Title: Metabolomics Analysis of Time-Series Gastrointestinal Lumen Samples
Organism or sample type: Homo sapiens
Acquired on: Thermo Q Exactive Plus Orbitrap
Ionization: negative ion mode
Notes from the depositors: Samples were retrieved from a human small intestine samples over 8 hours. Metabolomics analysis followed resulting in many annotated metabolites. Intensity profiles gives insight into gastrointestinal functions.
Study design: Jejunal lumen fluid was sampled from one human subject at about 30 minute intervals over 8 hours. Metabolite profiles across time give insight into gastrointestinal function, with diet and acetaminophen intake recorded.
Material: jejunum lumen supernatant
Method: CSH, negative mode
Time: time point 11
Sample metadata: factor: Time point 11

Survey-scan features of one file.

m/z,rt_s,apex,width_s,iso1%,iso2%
143.9765,54,9.5e4,5,-,-
571.2865,54,5.1e5,4,36,-
310.9006,54,2.2e5,28,-,-
576.3281,55,4.4e5,4,25,-
220.9549,55,1.2e5,11,-,-
116.0236,55,1.0e5,2,-,-
210.9302,55,6.3e5,15,-,-
137.0257,55,2.8e5,3,-,-
114.9345,55,2.3e5,5,-,-
474.2605,56,1.3e5,3,-,-
159.9739,56,1.1e5,3,-,-
290.9024,56,1.0e5,14,-,-
223.0187,56,1.0e5,5,-,-
292.9445,56,2.0e5,14,-,-
295.2264,57,8.1e5,8,21,-
201.9479,57,2.0e5,16,-,-
535.3442,57,1.1e5,3,-,-
313.2371,57,1.0e5,3,-,-
254.9596,57,2.4e5,15,-,-
212.0504,57,1.8e5,3,-,-
435.3321,57,1.5e5,4,-,-
286.9105,58,5.7e5,18,-,-
213.1335,58,1.4e5,16,-,-
199.1689,58,6.3e5,6,16,-
232.9780,59,4.4e5,17,-,-
597.3022,59,1.8e5,2,-,-
148.1114,59,1.3e5,2,-,-
237.8699,59,1.2e5,3,-,-
137.0258,60,3.1e5,7,-,-
135.0342,60,2.1e5,14,-,-
212.0991,60,1.7e5,8,-,-
271.1692,60,1.6e5,4,-,-
531.3149,60,1.5e5,4,-,-
638.3287,60,4.9e5,4,33,-
415.2236,60,4.5e5,3,25,-
457.2787,60,4.2e5,3,30,-
456.3341,60,2.0e5,2,-,-
253.2160,60,9.5e4,2,-,-
171.0648,60,1.1e5,2,-,-
835.3626,60,1.0e5,5,-,-
212.0195,61,9.4e5,3,-,-
353.2103,61,3.3e5,5,-,-
307.1933,61,2.9e5,4,-,-
211.2257,61,2.0e5,3,-,-
145.0489,61,1.8e5,4,-,-
795.3516,61,9.5e4,3,-,-
114.9345,61,2.1e5,18,-,-
140.9814,61,1.5e5,3,-,-
339.1983,62,6.6e5,8,27,-
444.3101,62,5.2e5,4,26,-
1161.6510,62,4.8e5,3,63,14
212.0495,62,1.7e5,10,-,-
621.3986,62,1.1e5,5,-,-
337.2038,63,5.1e5,4,-,-
741.3715,63,4.4e5,6,33,-
680.3811,63,3.7e5,4,-,-
552.3282,63,3.6e5,7,36,-
759.3756,63,3.0e5,8,-,-
411.2397,63,1.9e5,3,-,-
480.3785,63,1.8e5,3,-,-
233.1534,63,1.7e5,4,-,-
178.9436,63,1.7e5,14,-,-
743.3803,63,1.5e5,4,-,-
227.2003,63,1.2e5,5,-,-
236.9149,63,3.2e5,10,-,-
388.2510,63,2.7e5,4,-,-
720.3784,63,1.9e5,4,56,-
1377.7325,63,1.5e5,3,45,-
378.2994,63,1.4e5,4,-,-
213.0213,63,1.4e5,4,-,-
156.9416,64,3.9e5,23,-,-
805.3812,64,2.8e5,7,-,-
304.2101,64,2.1e5,5,-,-
752.3763,64,1.3e5,4,-,-
1355.7512,64,8.1e5,4,75,25
377.2709,64,5.2e5,6,15,-
184.3482,64,4.3e5,5,-,-
559.3098,64,3.2e5,3,-,-
156.9957,64,3.0e5,3,-,-
184.3534,64,2.4e5,5,-,-
299.2577,64,2.3e5,8,-,-
184.5994,64,1.6e5,5,-,-
294.1782,64,1.4e5,4,-,-
177.9473,64,1.3e5,6,-,-
819.3969,64,9.6e5,8,45,14
443.2993,64,4.6e5,4,-,-
602.3441,64,2.0e5,4,-,-
776.3809,64,1.9e5,3,-,-
169.3432,64,1.7e5,5,-,-
213.1340,64,1.4e5,6,-,-
513.3044,65,3.8e5,4,19,-
319.2107,65,3.6e5,3,-,-
751.3726,65,3.5e5,5,-,-
576.3001,65,2.5e5,3,-,-
199.1689,65,2.2e5,5,-,-
760.3800,65,1.6e5,3,-,-
178.3376,65,1.0e5,7,-,-
309.1825,65,1.9e5,3,-,-
310.9005,66,1.6e5,4,-,-
321.2042,66,1.2e5,2,-,-
137.0256,66,2.8e5,2,-,-
901.4000,66,1.6e5,2,-,-
201.9479,66,1.4e5,4,-,-
841.3782,66,1.2e5,3,-,-
238.9103,66,1.2e5,3,-,-
298.1285,66,1.0e5,11,-,-
509.2860,67,9.5e5,8,34,-
139.0052,67,4.3e5,10,-,-
286.9105,67,3.6e5,3,-,-
411.3321,67,2.4e5,3,-,-
368.2452,67,2.4e5,5,-,-
288.9074,67,2.4e5,3,-,-
233.9226,67,1.9e5,3,-,-
292.9444,67,1.5e5,5,-,-
445.2194,67,1.2e5,2,-,-
374.8928,67,1.0e5,3,-,-
212.9257,67,2.6e5,3,-,-
211.2263,67,1.8e5,5,-,-
314.9262,67,1.8e5,3,-,-
142.9772,68,4.8e5,20,-,-
244.0632,68,3.7e5,22,-,-
292.8901,68,2.2e5,5,-,-
213.1845,68,2.2e5,9,-,-
221.1531,68,1.3e5,4,-,-
220.0187,68,1.1e5,3,-,-
123.9702,68,9.3e4,6,-,-
212.0547,68,3.7e5,24,-,-
482.2868,68,3.2e5,4,-,-
279.2316,68,2.3e5,8,-,-
540.3280,68,2.2e5,4,-,-
175.9515,68,1.1e5,4,-,-
187.0958,68,1.0e5,3,-,-
215.0803,68,1.0e5,4,-,-
137.0257,69,2.8e5,3,-,-
356.2790,69,1.0e5,4,-,-
174.9603,69,1.0e5,5,-,-
250.1434,69,1.6e5,2,-,-
332.2689,69,1.3e5,6,-,-
166.0313,69,2.1e5,41,-,-
212.0513,69,1.9e5,4,-,-
617.4033,69,1.5e5,8,-,-
297.1845,69,1.4e5,3,-,-
580.3232,69,1.4e5,5,-,-
337.2365,69,1.2e5,3,-,-
464.2757,70,7.2e5,4,30,-
426.2995,70,5.5e5,4,34,-
293.1744,70,4.2e5,15,12,-
1154.6557,70,2.0e5,2,-,-
788.5057,70,1.4e5,3,-,-
504.3072,70,4.3e5,4,32,-
660.3468,70,3.4e5,5,33,-
561.3282,70,2.2e5,5,-,-
392.3149,70,1.9e5,4,-,-
144.5858,70,1.8e5,4,-,-
297.2420,71,5.2e5,7,-,-
381.2300,71,3.7e5,6,11,-
184.0418,71,3.6e5,68,-,-
554.2998,71,1.8e5,4,-,-
646.3311,71,1.5e5,4,-,-
650.2403,71,1.0e5,2,-,-
213.0173,71,9.3e4,7,-,-
614.3283,71,6.0e5,5,27,-
137.0257,71,3.6e5,5,-,-
212.0956,71,2.7e5,21,-,-
558.2786,71,1.5e5,3,-,-
238.8690,71,1.1e5,10,-,-
226.0895,71,9.6e4,13,-,-
391.2237,72,6.0e5,5,23,-
141.9808,72,1.4e5,9,-,-
213.1345,72,1.3e5,5,-,-
202.9441,73,5.3e5,16,-,-
201.9479,73,1.6e5,11,-,-
298.2454,73,1.1e5,7,-,-
297.9960,73,1.1e5,1,-,-
415.2238,73,1.1e5,3,-,-
203.9440,73,1.0e5,4,-,-
116.9268,73,1.9e5,12,-,-
336.0792,73,1.3e5,5,-,-
285.1847,73,2.8e5,4,13,-
396.9290,73,1.4e5,2,-,-
418.9111,73,9.9e4,2,-,-
209.9330,74,1.5e5,10,-,-
116.9327,74,1.5e5,2,-,-
354.0895,74,9.4e4,6,-,-
212.1269,74,8.7e5,3,-,-
124.9666,74,2.4e5,11,-,-
605.3630,74,1.5e5,4,-,-
414.8857,74,1.3e5,10,-,-
220.9550,74,1.1e5,3,-,-
336.9626,74,9.5e4,4,-,-
473.2804,75,2.4e5,7,42,-
310.9007,75,2.2e5,11,-,-
233.9227,75,1.9e5,12,-,-
370.2425,75,1.0e5,11,-,-
121.0278,75,9.8e4,5,-,-
437.3476,75,1.0e6,4,27,-
497.2864,75,5.9e5,5,29,-
292.9446,75,1.7e5,11,-,-
197.0471,75,1.1e5,12,-,-
321.2090,76,5.0e5,5,-,-
604.3601,76,4.2e5,3,-,-
137.0257,76,3.3e5,5,-,-
288.9074,76,2.8e5,11,-,-
299.2002,76,1.3e5,4,-,-
136.9350,76,1.1e5,3,-,-
297.1517,76,1.0e5,6,-,-
713.3941,76,6.7e5,3,37,-
251.2004,76,4.5e5,4,12,-
425.2559,76,3.7e5,3,16,-
369.2389,76,3.5e5,18,-,-
546.2792,76,3.5e5,4,-,-
551.2968,76,3.1e5,3,39,-
351.2196,76,2.8e5,5,15,-
135.0341,76,2.1e5,10,-,-
575.3415,76,2.0e5,3,-,-
653.3723,76,1.8e5,3,-,-
689.3495,76,1.6e5,3,-,-
445.2194,76,1.6e5,2,-,-
218.0050,76,1.5e5,3,-,-
663.3580,76,1.5e5,2,-,-
639.3125,76,1.2e5,2,-,-
525.3231,76,9.7e4,5,-,-
132.8661,76,9.7e4,3,-,-
628.2811,76,9.4e4,3,-,-
525.2813,76,9.4e4,5,-,-
215.0031,77,3.1e5,18,-,-
262.0198,77,1.7e5,9,-,-
220.0187,77,1.5e5,8,-,-
214.0647,77,1.4e5,4,-,-
237.8699,77,1.3e5,6,-,-
265.1466,77,1.1e5,6,-,-
234.8705,77,1.0e5,4,-,-
256.9554,77,9.6e4,3,-,-
116.0237,77,9.4e4,5,-,-
139.0053,78,3.0e5,3,-,-
540.3284,78,2.5e5,3,13,-
140.9815,78,1.3e5,8,-,-
452.2762,78,4.7e5,4,28,-
155.9452,78,3.5e5,21,-,-
200.9483,78,2.1e5,12,-,-
417.2395,78,1.7e5,4,-,-
213.0170,78,1.1e5,2,-,-
336.9084,79,1.2e5,3,-,-
418.9114,79,1.1e5,3,-,-
212.0481,79,1.3e5,4,-,-
286.9105,80,5.6e5,10,-,-
254.9597,80,2.2e5,11,-,-
212.0513,80,1.8e5,13,-,-
116.9707,80,1.5e5,3,-,-
246.9798,80,1.1e5,3,-,-
268.9000,80,1.0e5,10,-,-
210.9302,81,5.7e5,12,-,-
137.0257,81,2.9e5,5,-,-
314.9263,81,2.8e5,12,16,-
374.8930,81,1.8e5,8,-,-
469.2817,81,1.6e5,5,-,-
204.9691,81,1.0e5,2,-,-
358.9446,81,9.3e4,3,-,-
242.9839,81,9.2e4,5,-,-
599.3178,81,9.6e5,4,29,-
292.8901,81,2.9e5,12,-,-
434.8594,81,1.0e5,3,-,-
415.3048,81,1.7e5,13,-,-
657.3441,82,6.0e5,4,40,-
473.1647,82,4.6e5,3,29,15
381.2028,82,3.7e5,3,-,-
643.3286,82,2.0e5,1,-,-
213.1344,82,1.4e5,18,-,-
635.2534,82,1.3e5,2,-,-
739.3492,82,1.2e5,3,-,-
313.2160,82,2.5e5,3,-,-
319.2261,82,2.1e5,3,-,-
202.9859,82,1.7e5,4,-,-
212.0440,82,1.4e5,7,-,-
558.3261,83,4.6e5,4,-,-
137.8241,83,2.0e5,5,-,-
689.3498,83,1.4e5,4,-,-
159.9739,83,1.2e5,7,-,-
815.5286,83,9.6e5,2,52,28
279.2312,83,7.4e5,4,25,-
143.8352,83,3.3e5,4,-,-
1031.6488,83,3.2e5,2,62,-
304.2102,83,1.8e5,2,-,-
631.4737,83,1.7e5,1,-,-
399.1992,83,1.6e5,2,-,-
597.3232,83,1.5e5,3,-,-
143.8386,83,1.5e5,4,-,-
399.1790,83,1.4e5,2,-,-
137.8273,83,1.1e5,4,-,-
575.5926,83,9.6e4,3,-,-
713.3942,84,7.7e5,4,32,-
653.3728,84,2.1e5,4,-,-
393.2827,84,1.1e5,7,-,-
402.2993,84,5.2e5,4,34,-
524.2970,84,5.2e5,7,38,-
205.1582,84,4.0e5,9,-,-
589.3200,84,3.3e5,3,24,-
135.0342,84,2.4e5,5,-,-
581.3291,84,2.2e5,3,-,-
1070.6734,84,1.8e5,2,80,-
675.3027,84,1.6e5,2,-,-
636.3469,85,4.6e5,5,39,-
293.1744,85,4.6e5,8,-,-
725.3937,85,4.2e5,4,42,-
299.2577,85,3.8e5,4,-,-
537.3286,85,3.8e5,3,32,-
138.5858,85,3.5e5,4,-,-
358.1496,85,2.1e5,4,-,-
311.2003,85,1.9e5,3,-,-
821.4126,85,1.9e5,3,-,-
554.5847,85,1.7e5,2,-,-
554.1126,85,1.4e5,2,-,-
118.0280,85,1.3e5,4,-,-
138.8369,85,1.2e5,3,-,-
480.3071,85,9.5e5,3,33,-
968.6055,85,6.0e5,2,35,-
1049.6750,85,3.3e5,3,48,-
138.5891,85,1.9e5,3,-,-
556.3241,85,1.6e5,3,-,-
344.2789,85,1.4e5,4,-,-
467.3255,85,1.4e5,4,-,-
715.3653,86,9.7e5,5,40,39
187.0959,86,9.1e5,3,-,-
140.9996,86,7.1e5,80,-,-
530.2993,86,2.2e5,4,-,-
1132.6708,86,2.1e5,2,-,-
297.2420,86,1.6e5,3,-,-
566.3437,86,1.3e5,3,-,-
395.2452,86,2.0e5,5,-,-
212.0534,87,4.0e5,7,-,-
156.9957,87,2.1e5,7,-,-
626.2403,87,1.7e5,2,-,-
534.2796,87,2.7e5,2,-,-
478.2917,87,2.5e5,3,-,-
609.4893,87,2.5e5,3,-,-
135.0342,87,2.2e5,7,-,-
368.3153,87,1.7e5,4,-,-
623.4140,87,2.4e5,4,46,-
462.2662,87,1.7e5,2,-,-
335.1745,87,1.4e5,3,-,-
377.1949,88,3.0e5,4,-,-
173.0802,88,1.8e5,3,-,-
213.0213,88,1.3e5,6,-,-
237.8699,88,1.1e5,3,-,-
212.0141,88,9.7e5,3,-,-
451.1804,88,6.5e5,4,25,20
376.3050,88,2.1e5,4,-,-
421.2019,88,1.9e5,3,-,-
345.2028,88,1.9e5,3,-,-
179.0333,88,1.3e5,3,-,-
212.9261,89,2.7e5,5,-,-
211.2259,89,2.5e5,4,-,-
212.0990,89,1.9e5,14,-,-
441.2213,89,1.4e5,2,-,-
155.9452,89,3.0e5,28,-,-
325.1829,89,2.0e5,8,-,-
197.0471,89,1.2e5,13,-,-
578.3162,90,2.9e5,3,18,-
210.0582,90,1.9e5,25,-,-
323.1879,90,1.2e5,2,-,-
515.3202,90,6.0e5,4,48,-
561.3254,90,3.9e5,3,-,-
309.2032,90,2.3e5,3,-,-
279.2318,90,2.3e5,5,-,-
484.3624,90,1.8e5,4,-,-
657.3447,90,1.8e5,3,-,-
236.9150,90,1.4e5,9,-,-
201.9480,90,1.4e5,4,-,-
178.9435,90,1.3e5,5,-,-
155.0000,91,3.6e5,90,-,-
253.2160,91,1.5e5,3,-,-
212.1057,91,1.0e5,5,-,-
171.1010,92,8.8e5,4,6,-
202.9442,92,3.7e5,27,-,-
288.9076,92,2.8e5,19,-,-
282.2506,92,2.3e5,8,-,-
171.1374,92,1.9e5,7,-,-
209.9330,92,1.7e5,3,-,-
187.0958,92,1.6e5,3,-,-
213.0189,92,1.4e5,6,-,-
374.8927,92,1.3e5,3,-,-
246.9797,92,1.2e5,2,-,-
607.3831,92,6.0e5,5,41,10
137.0258,92,3.3e5,11,-,-
144.9729,92,1.7e5,10,-,-
238.8690,92,1.0e5,4,-,-
679.3888,92,3.8e5,3,32,-
311.1673,92,1.9e5,8,-,-
527.2966,92,1.3e5,3,-,-
186.1121,92,9.9e4,3,-,-
123.9702,92,9.8e4,6,-,-
511.3018,93,5.3e5,4,29,-
139.0053,93,4.9e5,4,-,-
715.3654,93,4.1e5,3,30,38
332.2693,93,1.7e5,5,-,-
157.0853,93,1.7e5,4,-,-
215.0810,93,1.0e5,5,-,-
370.2424,93,9.9e4,6,-,-
212.1333,93,9.5e5,5,-,-
409.2034,93,6.3e5,3,23,23
